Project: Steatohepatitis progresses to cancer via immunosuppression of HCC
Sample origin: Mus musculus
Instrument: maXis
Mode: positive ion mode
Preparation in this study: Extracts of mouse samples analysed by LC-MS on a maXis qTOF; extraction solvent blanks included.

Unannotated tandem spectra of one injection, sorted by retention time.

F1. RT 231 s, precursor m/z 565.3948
86.096|4,
175.115|4,
190.071|16,
208.085|6,
300.182|5,
318.191|36,
319.192|13,
562.289|66,
563.292|22,
565.396|100

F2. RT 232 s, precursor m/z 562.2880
86.099|9,
158.089|8,
175.119|16,
190.073|21,
300.180|11,
318.189|50,
319.194|9,
463.246|7,
541.177|7,
562.286|100

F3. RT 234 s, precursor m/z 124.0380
80.050|4,
124.038|100

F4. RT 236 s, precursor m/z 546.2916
150.077|7,
174.076|15,
192.088|7,
216.119|2,
284.186|16,
285.189|4,
302.196|100,
303.199|15,
544.245|2,
546.291|100

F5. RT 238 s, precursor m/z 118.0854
117.069|11,
118.086|100

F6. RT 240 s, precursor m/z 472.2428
86.098|18,
180.101|90,
181.105|21,
247.095|15,
257.182|14,
303.168|53,
347.163|23,
369.185|15,
451.166|42,
472.243|100

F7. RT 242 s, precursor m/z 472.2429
124.075|3,
168.063|4,
180.101|100,
181.104|12,
303.169|20,
347.158|33,
348.151|8,
369.194|4,
451.162|6,
472.240|57

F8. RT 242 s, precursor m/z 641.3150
345.143|27,
346.149|30,
347.156|25,
471.231|15,
472.236|67,
473.247|18,
516.227|12,
625.321|16,
639.304|12,
641.319|100

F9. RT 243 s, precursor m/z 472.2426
124.072|4,
162.091|4,
168.063|8,
180.101|86,
181.103|10,
303.169|35,
304.178|3,
347.159|54,
348.150|5,
472.241|100

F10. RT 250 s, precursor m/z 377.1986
99.083|31,
133.100|25,
135.115|43,
143.085|29,
179.146|22,
209.115|22,
277.215|100,
278.217|33,
295.228|41,
360.270|22

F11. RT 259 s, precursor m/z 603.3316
144.079|10,
183.149|27,
205.100|13,
211.144|17,
233.093|9,
274.190|15,
315.133|10,
330.150|10,
371.243|26,
603.331|100

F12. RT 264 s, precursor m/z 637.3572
299.137|46,
387.190|83,
464.214|26,
466.235|88,
467.238|28,
513.284|26,
591.320|100,
592.320|24,
635.343|35,
637.362|50

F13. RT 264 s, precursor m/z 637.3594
329.182|100,
330.188|27,
359.155|26,
387.190|70,
466.232|59,
512.276|27,
591.316|66,
592.321|35,
635.348|34,
637.355|24

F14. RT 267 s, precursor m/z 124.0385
83.063|4,
124.039|100

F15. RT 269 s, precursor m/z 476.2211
113.030|25,
117.037|79,
125.058|28,
162.073|23,
214.088|69,
279.132|25,
351.181|23,
361.155|100,
362.168|42,
432.284|41

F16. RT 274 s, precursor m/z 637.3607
343.164|43,
344.172|32,
466.234|84,
467.237|57,
468.244|61,
591.318|97,
592.319|39,
634.321|100,
635.321|45,
637.354|50

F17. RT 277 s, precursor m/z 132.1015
86.096|100,
132.100|88

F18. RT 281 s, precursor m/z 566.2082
409.201|12,
427.215|41,
428.213|8,
445.226|50,
446.227|16,
463.235|16,
525.185|25,
543.193|100,
544.199|20,
545.197|10

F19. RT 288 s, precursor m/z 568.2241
393.210|30,
411.220|50,
412.224|11,
429.229|31,
447.241|30,
509.185|11,
527.199|64,
528.201|21,
545.208|100,
546.214|26

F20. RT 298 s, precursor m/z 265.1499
161.132|22,
206.109|19,
215.117|46,
224.124|100,
233.128|27,
242.131|25,
251.139|20,
254.145|22,
257.117|18,
263.149|44

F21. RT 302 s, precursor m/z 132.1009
86.097|100,
98.020|15,
113.961|5,
132.099|65

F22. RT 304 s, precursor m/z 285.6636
206.111|38,
215.121|86,
224.122|100,
233.129|82,
242.135|64,
251.138|52,
260.142|71,
263.150|28,
272.151|63,
274.155|32

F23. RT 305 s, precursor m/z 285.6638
206.114|37,
215.118|55,
224.123|100,
233.127|77,
242.131|81,
251.139|59,
260.144|65,
263.151|30,
272.157|37,
274.157|41

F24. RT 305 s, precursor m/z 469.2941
355.263|73,
410.261|41,
411.219|50,
419.267|44,
429.232|52,
446.278|49,
447.242|100,
448.250|39,
457.785|46,
465.254|60

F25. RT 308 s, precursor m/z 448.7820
355.260|39,
356.263|29,
373.273|34,
391.284|29,
411.219|44,
419.761|21,
428.270|21,
429.228|46,
437.275|35,
447.241|100

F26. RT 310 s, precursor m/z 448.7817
353.247|66,
355.263|100,
373.273|49,
409.750|42,
418.255|46,
427.260|32,
429.230|42,
437.269|56,
445.222|83,
447.239|53

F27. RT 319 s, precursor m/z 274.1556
142.156|39,
203.101|38,
215.115|58,
224.124|80,
233.140|34,
235.157|40,
244.800|40,
251.153|44,
263.152|68,
272.152|100

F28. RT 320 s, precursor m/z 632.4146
355.262|18,
356.267|9,
429.235|13,
447.240|27,
448.248|10,
465.249|15,
605.395|9,
605.906|11,
614.904|11,
632.420|100

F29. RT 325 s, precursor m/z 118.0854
105.519|12,
118.086|100

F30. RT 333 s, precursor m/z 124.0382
80.050|5,
124.039|100

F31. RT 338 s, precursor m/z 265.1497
206.108|11,
215.117|17,
217.074|11,
224.124|100,
233.129|71,
241.126|12,
242.134|94,
251.139|29,
254.144|76,
263.149|38

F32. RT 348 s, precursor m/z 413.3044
81.071|13,
172.124|15,
287.192|15,
331.227|13,
357.272|18,
377.231|14,
395.295|16,
411.241|24,
411.277|26,
413.309|100

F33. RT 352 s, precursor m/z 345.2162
180.100|6,
184.073|10,
187.083|5,
206.073|6,
207.071|10,
216.065|6,
219.074|13,
284.199|14,
285.196|27,
345.214|100

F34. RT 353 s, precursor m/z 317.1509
124.075|20,
163.147|7,
180.100|100,
191.082|7,
222.046|21,
240.057|20,
299.191|11,
303.166|23,
304.170|9,
305.200|17

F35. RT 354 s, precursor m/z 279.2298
81.069|100,
131.086|69,
138.138|47,
165.161|43,
184.088|49,
234.134|89,
237.154|50,
243.213|45,
246.156|45,
248.156|41

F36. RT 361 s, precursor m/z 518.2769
413.239|39,
431.245|31,
432.245|15,
449.261|31,
450.256|16,
467.270|18,
468.275|11,
495.262|100,
496.263|15,
516.288|14

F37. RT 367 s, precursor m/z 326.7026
81.071|17,
122.027|30,
256.156|25,
265.161|19,
274.168|27,
303.687|100,
304.188|61,
312.689|55,
313.197|22,
315.195|26

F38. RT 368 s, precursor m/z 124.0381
80.051|3,
124.039|100

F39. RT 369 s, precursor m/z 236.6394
133.084|57,
135.078|67,
161.131|100,
166.059|55,
177.125|55,
197.098|91,
207.131|76,
216.124|62,
225.130|84,
230.080|69

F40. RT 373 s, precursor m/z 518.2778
395.225|22,
413.233|46,
414.240|12,
431.250|31,
432.245|10,
449.255|44,
467.265|46,
468.268|14,
495.261|100,
496.269|17

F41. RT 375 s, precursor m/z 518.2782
262.251|17,
395.226|33,
413.233|82,
431.248|51,
432.240|19,
447.237|17,
449.255|68,
467.264|64,
495.264|100,
515.369|17

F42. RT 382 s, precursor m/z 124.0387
99.947|2,
124.039|100

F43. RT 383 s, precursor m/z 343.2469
95.077|12,
109.103|41,
227.076|12,
252.174|12,
260.167|13,
264.153|12,
307.160|17,
325.254|18,
335.024|15,
343.247|100

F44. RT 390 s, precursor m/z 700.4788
119.085|3,
238.252|9,
250.250|7,
268.262|100,
269.264|16,
270.268|6,
286.272|61,
287.275|16,
437.196|3,
700.482|12

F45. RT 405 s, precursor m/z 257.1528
81.071|17,
178.093|21,
197.099|17,
207.123|17,
225.131|74,
234.136|83,
237.142|32,
243.144|36,
246.147|100,
255.150|30

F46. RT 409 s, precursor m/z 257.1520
81.071|14,
147.115|14,
224.123|23,
225.130|82,
233.129|73,
234.137|100,
237.138|17,
243.140|45,
245.141|21,
246.145|79

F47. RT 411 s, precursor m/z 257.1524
145.104|22,
156.062|19,
171.081|25,
215.119|16,
225.132|72,
233.131|41,
234.139|100,
245.135|22,
246.144|88,
247.147|18

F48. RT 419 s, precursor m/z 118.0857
98.017|7,
118.086|100

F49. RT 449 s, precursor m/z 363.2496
81.056|13,
135.121|14,
137.056|15,
172.120|13,
222.113|12,
312.294|20,
319.363|14,
330.397|14,
334.177|14,
363.246|100

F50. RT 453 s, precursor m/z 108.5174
77.999|14,
86.009|5,
87.004|100,
95.992|16,
96.010|23,
99.015|15,
99.952|14

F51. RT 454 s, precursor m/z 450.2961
185.133|5,
278.284|34,
279.288|6,
282.277|6,
313.274|31,
376.263|5,
415.758|6,
432.301|5,
436.280|12,
450.302|100

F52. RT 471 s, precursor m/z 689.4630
83.048|10,
115.041|5,
215.090|100,
216.093|17,
421.349|4,
439.355|15,
457.368|13,
458.377|5,
671.465|3,
687.363|7

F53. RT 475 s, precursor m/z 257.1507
132.957|8,
142.052|11,
149.008|11,
149.128|8,
177.993|8,
187.061|12,
197.918|10,
241.128|8,
241.188|9,
257.151|100

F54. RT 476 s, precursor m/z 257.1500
83.087|10,
89.059|12,
149.011|9,
155.970|12,
181.015|10,
232.890|11,
251.911|18,
252.934|14,
253.145|11,
257.151|100

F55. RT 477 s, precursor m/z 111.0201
79.002|33,
87.003|15,
88.005|51,
89.001|15,
95.028|20,
96.009|20,
97.009|100,
97.107|14,
101.008|17,
106.016|42

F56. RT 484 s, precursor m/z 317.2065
130.999|6,
137.054|6,
179.077|6,
208.093|6,
233.153|9,
279.140|10,
283.147|10,
284.134|7,
286.126|7,
317.204|100

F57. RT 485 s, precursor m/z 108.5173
78.925|88,
86.004|100,
87.004|69,
88.006|62,
89.948|52,
95.929|38,
96.008|65,
96.050|27,
98.065|31,
99.946|71

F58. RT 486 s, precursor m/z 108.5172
78.000|31,
87.002|75,
90.947|28,
96.010|100,
106.016|41

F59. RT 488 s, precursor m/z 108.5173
86.505|8,
87.005|13,
88.002|6,
95.514|7,
96.010|18,
98.512|100,
100.506|4

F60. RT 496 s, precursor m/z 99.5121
77.997|26,
88.006|72,
89.010|33,
95.007|14,
96.009|93,
97.009|100

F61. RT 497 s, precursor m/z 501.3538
135.117|6,
235.168|6,
265.248|7,
289.148|5,
339.283|6,
393.308|5,
480.313|7,
499.336|21,
499.369|36,
501.350|100

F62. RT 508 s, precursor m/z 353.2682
93.069|15,
135.115|20,
147.117|18,
173.137|33,
174.134|17,
187.146|15,
243.211|14,
261.220|100,
262.228|14,
353.271|52

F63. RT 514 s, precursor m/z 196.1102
95.086|42,
119.090|16,
131.003|34,
135.115|18,
149.008|68,
152.077|18,
154.962|16,
167.021|55,
173.975|15,
196.108|100

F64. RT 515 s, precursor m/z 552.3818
142.026|41,
184.072|3,
229.154|2,
372.738|2,
395.371|2,
411.362|100,
412.368|25,
413.365|5,
477.853|2,
549.362|2

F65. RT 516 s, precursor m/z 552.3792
142.026|69,
144.029|2,
393.354|3,
395.367|2,
411.361|100,
412.364|20,
413.368|7,
414.371|2,
549.376|3,
550.379|3

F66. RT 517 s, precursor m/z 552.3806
142.025|37,
145.096|4,
184.075|10,
270.230|3,
411.361|100,
412.361|20,
413.369|5,
549.380|5,
550.336|7,
550.390|16

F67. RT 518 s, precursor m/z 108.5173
86.009|65,
87.005|100,
95.011|84,
98.017|70,
98.895|65,
98.938|65,
99.012|86

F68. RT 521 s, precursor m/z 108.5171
87.003|100,
95.030|14,
96.012|36,
97.952|9

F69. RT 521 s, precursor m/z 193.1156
123.081|43,
130.998|42,
133.962|38,
135.041|76,
149.015|95,
155.986|39,
164.983|68,
168.984|38,
169.984|36,
193.112|100

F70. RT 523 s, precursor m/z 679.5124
230.134|5,
311.184|4,
348.242|16,
348.747|7,
351.248|100,
352.252|21,
353.256|3,
512.373|6,
512.873|6,
537.495|6

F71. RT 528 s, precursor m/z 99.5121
82.064|20,
86.992|44,
87.006|60,
88.004|31,
92.945|24,
96.013|85,
97.011|100

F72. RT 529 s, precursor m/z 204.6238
81.072|8,
98.972|12,
131.001|48,
135.117|10,
149.011|55,
163.967|9,
167.016|9,
184.110|16,
193.114|100,
202.119|23

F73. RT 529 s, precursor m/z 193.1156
83.087|22,
89.062|22,
120.053|15,
131.976|32,
135.044|61,
138.971|24,
164.988|17,
166.987|21,
167.021|42,
193.116|100

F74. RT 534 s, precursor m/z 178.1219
91.056|6,
118.944|5,
118.963|5,
119.047|9,
131.006|12,
137.922|5,
149.010|6,
167.023|8,
178.119|100

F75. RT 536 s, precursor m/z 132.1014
86.098|50,
87.099|6,
88.003|7,
89.003|10,
106.010|6,
109.024|16,
113.961|5,
115.058|4,
121.969|6,
132.099|100

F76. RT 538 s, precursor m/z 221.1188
93.069|12,
130.999|12,
143.046|12,
145.048|14,
149.011|21,
161.128|11,
174.968|11,
196.114|15,
205.186|20,
221.119|100

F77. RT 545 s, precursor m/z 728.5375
243.143|7,
337.202|7,
374.257|44,
374.758|17,
375.262|5,
377.265|100,
378.269|18,
551.396|22,
551.899|16,
552.400|6

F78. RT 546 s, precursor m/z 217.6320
131.002|48,
149.010|64,
167.016|36,
174.108|26,
183.091|21,
183.114|23,
192.118|97,
197.116|97,
206.124|100,
215.129|22

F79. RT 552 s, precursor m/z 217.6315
81.068|12,
93.071|13,
95.084|17,
131.000|40,
149.011|65,
167.022|12,
197.119|100,
198.122|13,
206.123|78,
215.133|11

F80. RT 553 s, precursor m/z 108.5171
78.001|57,
87.007|62,
88.005|66,
89.937|34,
96.007|68,
98.015|100,
104.016|68

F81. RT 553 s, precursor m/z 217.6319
81.069|21,
95.083|9,
131.000|42,
149.010|18,
164.984|9,
167.024|32,
172.979|9,
197.118|100,
206.122|85,
208.120|11

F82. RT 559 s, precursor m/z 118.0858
116.971|17,
117.959|22,
117.980|9,
118.029|7,
118.085|100

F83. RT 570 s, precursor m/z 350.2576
112.029|15,
130.998|10,
223.049|15,
231.140|22,
311.152|8,
313.204|20,
313.267|6,
331.210|11,
348.258|13,
350.257|100

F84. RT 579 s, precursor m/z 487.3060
135.116|10,
195.100|10,
197.080|100,
198.086|12,
237.113|18,
469.290|19,
484.384|15,
485.328|22,
485.371|12,
487.309|63

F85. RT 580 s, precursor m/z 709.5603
112.026|6,
279.237|6,
353.264|100,
354.212|5,
354.271|19,
379.280|97,
380.283|40,
381.296|8,
645.420|5,
707.476|12

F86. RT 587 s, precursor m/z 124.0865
115.958|5,
124.086|100

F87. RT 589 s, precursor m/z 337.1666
83.087|15,
130.998|13,
153.016|14,
166.996|13,
184.983|19,
185.007|19,
199.024|21,
322.269|14,
335.147|23,
337.167|100

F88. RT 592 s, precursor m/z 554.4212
131.001|4,
244.149|14,
321.209|8,
339.219|20,
340.224|6,
357.231|5,
376.273|100,
376.775|44,
377.276|10,
554.422|28

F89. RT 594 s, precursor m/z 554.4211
223.047|5,
244.150|20,
321.209|6,
339.220|20,
340.219|6,
357.231|7,
376.273|100,
376.774|40,
377.275|10,
554.423|29

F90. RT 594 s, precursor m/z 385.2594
231.015|45,
245.033|23,
247.237|53,
265.251|100,
279.231|39,
339.287|85,
354.178|30,
355.194|57,
383.275|33,
385.262|46

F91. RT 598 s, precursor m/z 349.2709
113.938|39,
152.896|31,
167.038|38,
187.113|39,
211.152|32,
235.118|51,
249.070|55,
279.919|36,
347.252|100,
347.282|42

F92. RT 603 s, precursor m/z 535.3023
119.085|3,
142.025|33,
251.238|3,
397.380|8,
497.275|7,
532.286|4,
532.377|4,
533.288|3,
533.383|5,
535.303|100

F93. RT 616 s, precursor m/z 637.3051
147.115|3,
337.022|12,
393.089|8,
469.114|3,
525.183|8,
526.181|4,
581.243|40,
582.248|11,
634.467|4,
637.304|100

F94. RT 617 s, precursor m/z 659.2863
140.068|5,
301.210|8,
401.297|5,
640.472|4,
656.459|6,
656.495|10,
657.332|4,
657.465|30,
657.532|15,
659.287|100

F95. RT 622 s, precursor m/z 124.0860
96.044|3,
124.086|100

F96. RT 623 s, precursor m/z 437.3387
134.999|16,
154.948|19,
175.148|30,
281.226|17,
321.197|19,
356.093|19,
391.339|40,
421.358|20,
435.339|18,
437.340|100

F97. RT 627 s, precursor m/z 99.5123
78.994|22,
83.082|14,
88.003|36,
88.023|20,
97.010|100,
98.008|47

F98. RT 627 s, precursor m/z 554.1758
223.062|89,
224.063|19,
225.041|30,
281.049|25,
285.008|20,
299.057|39,
355.070|39,
371.100|100,
372.100|39,
373.099|26

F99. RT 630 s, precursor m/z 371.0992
91.057|32,
167.057|13,
266.997|34,
283.024|14,
285.009|53,
299.064|15,
355.071|100,
356.072|26,
369.347|16,
371.098|27

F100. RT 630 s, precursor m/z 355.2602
92.052|5,
95.082|4,
110.101|4,
111.092|4,
118.078|4,
145.099|5,
195.128|4,
317.141|5,
353.269|10,
355.264|100
